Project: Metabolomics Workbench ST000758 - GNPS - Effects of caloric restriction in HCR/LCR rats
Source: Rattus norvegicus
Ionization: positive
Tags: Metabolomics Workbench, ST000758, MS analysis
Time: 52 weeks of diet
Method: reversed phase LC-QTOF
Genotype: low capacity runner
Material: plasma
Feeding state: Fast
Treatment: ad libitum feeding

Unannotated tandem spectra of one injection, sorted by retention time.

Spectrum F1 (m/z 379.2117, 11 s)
m/z, RelativeIntensity
98.970, 3
101.057, 1
112.915, 2
149.015, 13
154.922, 6
172.933, 13
196.933, 7
198.946, 3
214.941, 100
232.952, 17
232.978, 2
256.949, 22
256.985, 13
258.946, 27
260.939, 2
261.132, 2
274.875, 2
274.961, 9
274.995, 9
275.968, 2
276.938, 5
276.958, 3
292.933, 2
318.954, 4
318.984, 6
319.129, 2
336.987, 2
337.004, 2

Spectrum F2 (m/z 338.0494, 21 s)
m/z, RelativeIntensity
71.038, 28
73.036, 6
88.064, 19
90.061, 5
105.090, 4
107.086, 1
124.039, 2
126.037, 1
141.066, 1
177.043, 98
179.040, 100
194.071, 3
196.067, 2
230.047, 4
232.044, 7
283.049, 3
285.047, 15
338.046, 2

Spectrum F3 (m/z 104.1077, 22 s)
m/z, RelativeIntensity
56.049, 3
58.064, 85
59.072, 7
60.080, 100

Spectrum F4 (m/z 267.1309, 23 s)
m/z, RelativeIntensity
98.987, 3
112.896, 12
114.894, 23
116.891, 16
125.020, 4
150.975, 10
166.949, 13
168.946, 32
185.104, 13
191.033, 9
193.041, 17
206.939, 5
206.972, 7
206.993, 5
207.017, 11
209.011, 13
249.120, 3
250.103, 54
267.131, 100

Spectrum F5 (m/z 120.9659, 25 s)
m/z, RelativeIntensity
53.006, 4
53.013, 3
57.053, 1
61.044, 54
61.069, 33
75.065, 10
79.083, 2
79.992, 50
92.061, 7
103.058, 4
120.970, 100

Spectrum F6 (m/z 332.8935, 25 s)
m/z, RelativeIntensity
136.940, 100
168.950, 1
234.917, 67
332.893, 20

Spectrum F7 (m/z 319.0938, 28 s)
m/z, RelativeIntensity
94.933, 11
96.922, 1
122.926, 1
131.087, 1
136.940, 37
138.938, 58
160.899, 4
176.874, 4
176.935, 1
189.162, 2
192.908, 3
213.126, 2
218.945, 15
220.942, 27
233.034, 2
234.914, 1
236.915, 12
237.147, 2
258.973, 2
258.992, 1
274.910, 8
283.198, 2
301.214, 3
319.095, 100

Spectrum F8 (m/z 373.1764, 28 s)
m/z, RelativeIntensity
107.085, 3
112.895, 4
123.079, 3
129.068, 3
131.084, 3
143.087, 5
145.103, 4
159.116, 5
176.873, 5
187.146, 3
213.168, 3
227.172, 9
239.179, 4
247.171, 4
259.164, 4
261.071, 5
261.186, 3
272.101, 3
291.067, 14
291.104, 10
302.228, 7
313.075, 3
313.114, 11
319.237, 12
337.250, 12
337.283, 3
355.262, 98
373.178, 100

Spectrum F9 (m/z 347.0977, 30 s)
m/z, RelativeIntensity
120.967, 100
121.063, 1
166.955, 1
265.185, 1
287.019, 2
287.076, 79
311.202, 2
329.212, 6
347.101, 36

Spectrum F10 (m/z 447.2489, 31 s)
m/z, RelativeIntensity
59.064, 2
60.068, 1
105.075, 1
146.981, 1
221.035, 1
384.984, 1
387.137, 1
387.157, 1
387.193, 3
430.193, 2
447.248, 100

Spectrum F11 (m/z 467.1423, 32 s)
m/z, RelativeIntensity
114.891, 1
136.971, 2
163.012, 2
241.012, 4
337.024, 5
338.035, 5
347.086, 23
365.106, 16
393.071, 6
393.093, 2
394.072, 2
394.094, 36
409.138, 8
409.158, 11
409.179, 6
414.311, 11
450.158, 18
467.143, 100

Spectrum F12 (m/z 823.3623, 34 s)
m/z, RelativeIntensity
409.160, 29
437.193, 100
453.165, 3
823.365, 27

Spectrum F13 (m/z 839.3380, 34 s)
m/z, RelativeIntensity
425.135, 27
453.166, 100
839.339, 10

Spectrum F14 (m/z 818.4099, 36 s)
m/z, RelativeIntensity
105.070, 1
119.085, 11
135.080, 3
267.122, 2
281.138, 6
295.119, 1
387.180, 23
397.202, 2
404.207, 14
415.212, 100
432.238, 51
818.411, 22

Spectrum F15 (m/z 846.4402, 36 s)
m/z, RelativeIntensity
119.086, 12
135.080, 4
281.139, 9
295.118, 3
397.201, 2
413.888, 1
415.211, 100
432.237, 42
846.441, 16

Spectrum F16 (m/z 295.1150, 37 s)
m/z, RelativeIntensity
55.062, 4
85.033, 1
91.056, 3
97.030, 4
105.063, 4
105.072, 3
107.084, 1
121.103, 3
133.064, 100
133.102, 6
136.939, 6
145.049, 12
147.109, 13
149.024, 5
151.075, 3
158.059, 5
159.113, 5
162.102, 14
163.113, 5
172.148, 2
175.152, 3
176.076, 2
189.093, 4
219.143, 15
222.121, 6
277.110, 5
277.138, 9
277.215, 40

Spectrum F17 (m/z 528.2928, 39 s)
m/z, RelativeIntensity
59.053, 2
89.059, 3
91.055, 4
107.086, 2
111.044, 2
114.104, 1
119.085, 37
127.042, 1
133.085, 2
135.079, 17
135.092, 2
177.116, 4
195.125, 3
281.137, 14
281.153, 2
283.168, 2
327.200, 11
415.212, 100
453.153, 3
453.171, 3
454.167, 23
493.370, 4
511.214, 3
511.341, 8
511.383, 17
528.293, 48

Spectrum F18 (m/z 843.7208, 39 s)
m/z, RelativeIntensity
415.220, 1
416.212, 1
428.137, 4
429.180, 7
429.214, 8
437.186, 6
453.168, 100
454.165, 2
455.169, 25
455.197, 2
456.175, 30
457.166, 18

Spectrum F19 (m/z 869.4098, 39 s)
m/z, RelativeIntensity
453.167, 41
454.171, 62
455.168, 100

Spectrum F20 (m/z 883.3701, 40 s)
m/z, RelativeIntensity
437.192, 7
437.213, 4
453.163, 100
454.164, 17
454.207, 3
455.169, 24
469.162, 22
469.192, 2
469.228, 1
883.362, 19

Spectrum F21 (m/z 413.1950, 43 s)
m/z, RelativeIntensity
81.034, 1
89.065, 3
105.072, 10
107.087, 5
111.043, 3
119.085, 17
129.057, 1
133.064, 50
133.085, 5
135.076, 5
145.104, 4
157.100, 2
177.092, 2
181.102, 1
185.097, 2
197.099, 3
199.110, 1
203.110, 4
261.110, 1
279.122, 29
283.194, 2
284.175, 1
368.272, 2
395.180, 6
395.202, 1
396.300, 36
396.392, 2
413.196, 100

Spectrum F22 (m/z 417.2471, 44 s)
m/z, RelativeIntensity
91.055, 3
92.058, 1
107.085, 3
108.088, 1
117.069, 2
118.072, 1
119.086, 100
120.089, 66
121.092, 18
129.055, 1
133.065, 2
134.067, 2
135.080, 9
136.083, 6
137.086, 2
147.066, 1
235.148, 1
282.143, 3
283.143, 4
296.119, 1
297.126, 2
399.192, 1
399.204, 2

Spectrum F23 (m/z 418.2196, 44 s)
m/z, RelativeIntensity
83.057, 1
85.027, 1
91.054, 3
92.059, 2
107.085, 2
108.089, 1
119.085, 52
120.088, 51
121.093, 15
122.097, 4
129.057, 2
133.066, 12
134.068, 3
135.079, 7
136.083, 5
249.114, 10
256.954, 2
267.122, 6
283.145, 2
284.141, 2
297.128, 1
298.124, 1
341.176, 3
342.184, 1
383.215, 3
401.200, 5
401.343, 4
418.220, 100

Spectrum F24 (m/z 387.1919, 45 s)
m/z, RelativeIntensity
83.049, 3
84.054, 1
105.069, 2
119.050, 1
175.013, 38
181.023, 1
227.044, 3
231.076, 5
257.055, 2
258.065, 2
275.068, 10
313.120, 9
314.124, 25
327.228, 2
330.076, 1
331.130, 100
370.186, 37
387.193, 98

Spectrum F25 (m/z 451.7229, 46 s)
m/z, RelativeIntensity
107.088, 5
109.102, 8
119.084, 42
129.064, 9
135.082, 21
239.145, 8
273.211, 13
370.261, 10
398.314, 9
415.337, 5
416.320, 62
433.162, 5
433.313, 22
434.336, 100

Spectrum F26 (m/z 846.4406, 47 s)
m/z, RelativeIntensity
119.085, 10
135.080, 3
281.138, 7
295.118, 1
397.201, 2
415.211, 100
432.238, 32
846.443, 12

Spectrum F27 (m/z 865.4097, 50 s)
m/z, RelativeIntensity
437.157, 1
437.192, 17
449.146, 2
451.152, 42
451.207, 97
451.275, 3
451.709, 1
453.164, 100
467.184, 3
469.172, 3
543.248, 2
545.175, 5
545.247, 1
767.313, 2
865.408, 16

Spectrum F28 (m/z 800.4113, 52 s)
m/z, RelativeIntensity
119.085, 10
133.064, 1
135.081, 3
173.095, 1
219.098, 2
251.128, 1
281.139, 5
295.117, 1
313.119, 13
369.182, 52
386.209, 26
397.199, 2
414.221, 1
415.212, 100
432.240, 29
453.165, 6
454.174, 5
455.184, 1
800.413, 24

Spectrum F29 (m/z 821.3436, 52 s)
m/z, RelativeIntensity
407.137, 14
407.182, 32
437.193, 49
438.190, 1
453.166, 100
759.354, 1

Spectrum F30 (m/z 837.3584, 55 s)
m/z, RelativeIntensity
415.220, 3
416.227, 2
422.226, 2
423.157, 70
423.221, 2
423.241, 2
437.188, 3
439.201, 1
453.166, 100
455.171, 2
495.215, 21
837.360, 17

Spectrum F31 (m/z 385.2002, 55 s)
m/z, RelativeIntensity
55.057, 1
103.056, 1
105.071, 6
106.050, 4
133.065, 100
135.079, 5
145.101, 1
233.125, 2
251.128, 50
280.976, 4
325.160, 2
325.186, 2
350.245, 2
350.279, 5
367.178, 1
367.192, 4
368.276, 12
368.308, 1
374.941, 2

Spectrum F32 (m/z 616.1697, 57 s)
m/z, RelativeIntensity
89.061, 1
230.247, 2
274.276, 1
459.277, 3
498.149, 2
557.162, 11
557.207, 1
599.436, 1
614.205, 1
616.174, 100

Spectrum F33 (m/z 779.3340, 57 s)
m/z, RelativeIntensity
365.136, 58
381.107, 15
415.216, 1
435.162, 4
436.160, 4
437.190, 100
453.169, 3
471.205, 1
495.216, 2
779.338, 21

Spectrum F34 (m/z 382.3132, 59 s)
m/z, RelativeIntensity
57.076, 2
71.086, 3
89.061, 9
102.062, 2
119.086, 2
120.060, 2
133.062, 2
133.088, 15
149.017, 3
171.963, 2
172.943, 2
173.153, 2
177.110, 6
195.120, 2
215.138, 2
219.064, 2
239.151, 31
260.951, 3
329.166, 3
329.248, 2
341.210, 2
347.219, 5
365.184, 2
365.215, 2
365.234, 2
365.253, 2
365.290, 100
382.317, 58

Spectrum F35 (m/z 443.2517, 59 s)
m/z, RelativeIntensity
59.063, 46
83.086, 1
100.111, 2
119.084, 9
133.069, 2
147.115, 5
172.980, 4
257.081, 1
278.978, 7
305.232, 1
323.180, 2
323.243, 2
338.936, 1
338.998, 8
357.028, 2
365.177, 16
365.214, 3
383.012, 2
383.177, 5
383.193, 4
398.205, 4
443.250, 100

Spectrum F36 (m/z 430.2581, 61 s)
m/z, RelativeIntensity
57.074, 5
88.076, 3
88.113, 100
89.092, 2
102.128, 3
107.085, 3
115.074, 4
119.087, 10
129.061, 2
133.065, 32
133.096, 6
135.078, 2
147.061, 1
251.111, 3
251.129, 5
279.121, 17
357.145, 7
370.201, 23
413.193, 26
430.256, 68

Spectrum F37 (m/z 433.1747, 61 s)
m/z, RelativeIntensity
69.034, 1
83.051, 1
107.086, 3
108.089, 1
111.043, 2
119.085, 26
120.089, 19
129.055, 2
133.063, 8
134.068, 4
135.079, 11
136.083, 9
281.135, 5
282.142, 14
286.079, 1
296.118, 1
319.289, 1
336.306, 1
351.094, 1
392.175, 2
415.220, 2
416.216, 100
416.266, 1
433.174, 14

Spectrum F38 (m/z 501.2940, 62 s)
m/z, RelativeIntensity
59.062, 11
100.126, 2
102.132, 5
103.131, 2
119.090, 1
355.207, 3
415.197, 5
415.230, 3
440.964, 11
441.115, 3
441.129, 11
484.239, 2
501.297, 100

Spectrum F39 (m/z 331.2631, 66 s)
m/z, RelativeIntensity
65.040, 3
91.055, 66
92.059, 40
105.072, 2
121.029, 3
122.031, 4
131.089, 2
133.101, 3
149.023, 82
150.026, 66
183.112, 3
189.169, 3
205.086, 21
206.089, 34
215.175, 3
239.069, 4
240.075, 5
261.179, 3
277.214, 2
278.215, 4
295.231, 7
296.267, 3
303.239, 3
313.147, 5
313.251, 4
314.147, 100
314.267, 3
331.264, 55

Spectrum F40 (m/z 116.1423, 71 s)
m/z, RelativeIntensity
58.071, 1
60.081, 1
70.068, 11
72.081, 3
74.098, 31
88.079, 4
116.145, 100

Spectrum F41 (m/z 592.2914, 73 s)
m/z, RelativeIntensity
104.108, 5
119.089, 1
146.982, 1
162.940, 1
203.005, 1
236.983, 1
293.176, 1
293.183, 2
296.252, 1
417.170, 4
429.175, 3
473.189, 3
476.248, 7
512.406, 1
532.231, 1
532.255, 12
532.301, 1
533.260, 14
542.325, 1
562.300, 1
574.332, 1
590.401, 1
592.298, 100

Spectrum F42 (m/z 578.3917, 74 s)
m/z, RelativeIntensity
104.107, 1
184.072, 20
395.098, 2
451.160, 2
502.328, 3
518.731, 1
520.124, 1
520.338, 100
561.276, 2
578.393, 11

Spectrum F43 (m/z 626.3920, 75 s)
m/z, RelativeIntensity
104.108, 4
184.072, 11
266.059, 1
494.328, 1
507.247, 1
510.278, 3
550.327, 4
566.310, 4
568.337, 100
574.311, 2
591.461, 1
626.398, 8

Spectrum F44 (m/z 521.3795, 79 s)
m/z, RelativeIntensity
60.083, 1
86.097, 5
87.101, 1
104.108, 24
105.110, 7
125.000, 7
166.061, 2
184.073, 100
185.076, 33
258.109, 3
259.114, 1
338.276, 5
444.260, 3
503.333, 53
519.677, 5

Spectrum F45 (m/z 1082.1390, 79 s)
m/z, RelativeIntensity
520.341, 22
558.301, 35
582.267, 13
582.286, 9
822.965, 11
1032.657, 8
1070.673, 4
1082.132, 100

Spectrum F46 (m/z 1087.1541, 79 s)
m/z, RelativeIntensity
104.107, 1
184.072, 3
507.244, 1
520.333, 5
526.325, 3
542.316, 2
543.320, 1
544.339, 33
558.364, 1
566.324, 2
567.318, 2
568.339, 4
647.436, 2
671.438, 2
815.483, 1
827.496, 1
1061.657, 1
1063.661, 2
1063.706, 1
1064.635, 1
1064.687, 1
1083.130, 1
1083.717, 1
1084.110, 1
1084.167, 1
1087.154, 100

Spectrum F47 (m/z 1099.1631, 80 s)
m/z, RelativeIntensity
104.109, 1
184.070, 1
520.343, 2
543.311, 1
544.336, 3
566.346, 1
805.423, 1
1025.695, 1
1039.594, 1
1039.685, 2
1040.666, 5
1040.695, 1
1085.680, 2
1086.607, 1
1086.667, 2
1087.632, 2
1087.688, 3
1088.660, 3
1088.685, 2
1095.614, 1
1095.651, 2
1099.159, 100

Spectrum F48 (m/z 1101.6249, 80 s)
m/z, RelativeIntensity
104.107, 1
499.218, 2
523.213, 1
558.294, 11
582.295, 12
1071.146, 1
1101.624, 100

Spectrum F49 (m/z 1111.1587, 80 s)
m/z, RelativeIntensity
104.108, 9
184.072, 2
189.925, 1
507.253, 13
508.236, 7
520.343, 8
521.352, 3
526.326, 3
542.594, 1
544.341, 37
550.331, 6
558.331, 4
566.315, 18
567.320, 25
568.335, 46
582.292, 6
591.324, 6
592.337, 3
624.438, 3
647.428, 3
648.443, 2
823.976, 4
1061.986, 3
1085.630, 4
1087.684, 3
1096.654, 3
1108.146, 4
1111.163, 100

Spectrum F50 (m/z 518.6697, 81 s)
m/z, RelativeIntensity
88.117, 44
102.127, 9
104.110, 45
119.083, 19
146.986, 16
184.080, 100
293.136, 23
313.279, 16
320.211, 8
421.358, 45
459.242, 85
502.333, 10

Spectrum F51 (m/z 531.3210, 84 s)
m/z, RelativeIntensity
86.094, 1
104.108, 13
105.111, 1
124.999, 2
146.982, 2
184.073, 12
240.105, 2
300.965, 2
337.271, 5
354.183, 4
386.062, 1
390.262, 8
459.250, 9
472.275, 1
475.127, 4
483.244, 28
486.286, 12
496.342, 14
502.326, 16
507.265, 2
518.330, 6
518.341, 3
520.341, 96
522.338, 2
526.332, 7
531.324, 100
